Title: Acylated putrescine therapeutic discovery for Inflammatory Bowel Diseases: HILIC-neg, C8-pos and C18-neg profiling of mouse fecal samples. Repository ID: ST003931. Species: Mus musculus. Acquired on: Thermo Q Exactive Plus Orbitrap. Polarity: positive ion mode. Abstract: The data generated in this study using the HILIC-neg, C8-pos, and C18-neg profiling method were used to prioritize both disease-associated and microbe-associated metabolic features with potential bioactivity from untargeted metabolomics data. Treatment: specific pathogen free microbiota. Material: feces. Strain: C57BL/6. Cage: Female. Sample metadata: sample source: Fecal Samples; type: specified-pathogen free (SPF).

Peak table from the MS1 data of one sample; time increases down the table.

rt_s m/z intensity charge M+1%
259 230.248 5.6e5 1 17
260 403.232 5.6e5 1 24
260 572.400 5.3e5 2 66
260 459.310 3.2e5 1 28
260 460.294 3.2e5 - -
260 483.308 9.4e5 1 32
260 398.326 5.3e5 1 35
260 374.363 5.0e5 1 32
260 464.358 4.0e5 - -
260 391.325 3.3e5 - -
260 287.221 1.1e6 1 21
260 373.295 9.6e5 - -
260 862.610 6.6e5 1 50
260 431.808 5.6e5 - -
260 374.344 4.0e5 1 27
261 484.348 1.2e6 2 50
261 506.361 1.2e6 2 49
261 528.374 9.8e5 2 58
261 550.388 8.6e5 2 61
261 504.320 3.4e5 - -
261 462.335 8.6e5 2 54
261 392.278 3.4e5 - -
262 390.321 1.5e6 - -
262 404.337 4.5e5 - -
262 468.389 3.6e5 - -
262 375.253 7.6e5 1 28
262 397.235 5.4e5 1 30
262 298.347 5.0e5 - -
263 368.259 4.0e5 - -
263 372.347 1.7e6 1 27
263 394.329 1.4e6 1 24
263 308.220 9.7e5 - -
263 501.355 6.5e5 - -
263 443.352 4.8e5 1 40
264 694.598 7.1e5 1 39
264 346.278 5.2e5 - -
265 287.241 1.2e6 - -
265 240.232 1.5e6 - -
265 451.389 4.7e5 1 24
266 285.242 7.6e5 1 25
266 297.082 3.8e5 - -
266 328.267 8.2e5 - -
266 692.583 4.6e5 - -
266 389.112 3.6e5 1 31
266 453.297 6.2e5 1 37
266 468.368 4.6e5 1 25
266 299.222 6.9e5 1 22
266 457.331 4.0e5 - -
267 628.364 1.8e6 1 45
267 392.314 1.2e6 1 25
267 623.409 7.3e5 1 31
267 431.257 6.7e5 1 37
267 483.270 6.3e5 - -
267 491.268 6.0e5 - -
267 346.331 5.1e5 - -
267 477.252 4.2e5 1 31
267 312.362 3.7e5 - -
267 451.353 1.7e6 - -
267 829.556 8.9e5 1 55
267 352.321 8.8e5 1 24
267 413.305 6.5e5 1 33
267 321.257 5.8e5 1 28
267 448.342 3.9e5 1 39
267 308.294 3.8e5 - -
267 428.385 3.7e5 - -
267 545.240 3.5e5 1 42
267 712.521 3.5e5 - -
267 431.245 3.3e5 - -
267 823.541 8.6e5 1 56
267 500.259 5.9e5 1 30
267 892.555 4.7e5 1 72
267 802.619 4.0e5 1 65
267 261.242 3.2e5 - -
267 691.550 1.4e6 1 52
267 393.300 1.0e6 1 26
267 767.582 8.6e5 1 50
267 816.635 3.6e5 1 36
268 711.517 6.4e5 - -
268 311.258 5.9e5 1 21
268 243.210 5.6e5 - -
268 452.356 3.7e5 - -
268 314.269 3.7e5 - -
268 261.221 3.4e5 - -
268 328.284 4.9e5 1 23
268 645.291 4.0e5 - -
268 583.255 9.5e5 1 33
268 601.421 4.9e5 2 68
268 713.532 1.5e6 1 53
268 579.408 7.9e5 2 51
268 320.228 5.4e5 - -
268 581.238 4.1e5 1 61
268 736.518 4.0e5 1 44
269 245.226 7.4e5 1 22
269 402.358 5.4e5 1 24
269 316.284 1.8e6 1 19
269 535.382 1.1e6 2 58
269 557.395 9.4e5 2 63
269 466.335 5.3e5 1 28
269 404.337 3.5e5 - -
269 344.352 1.1e6 1 23
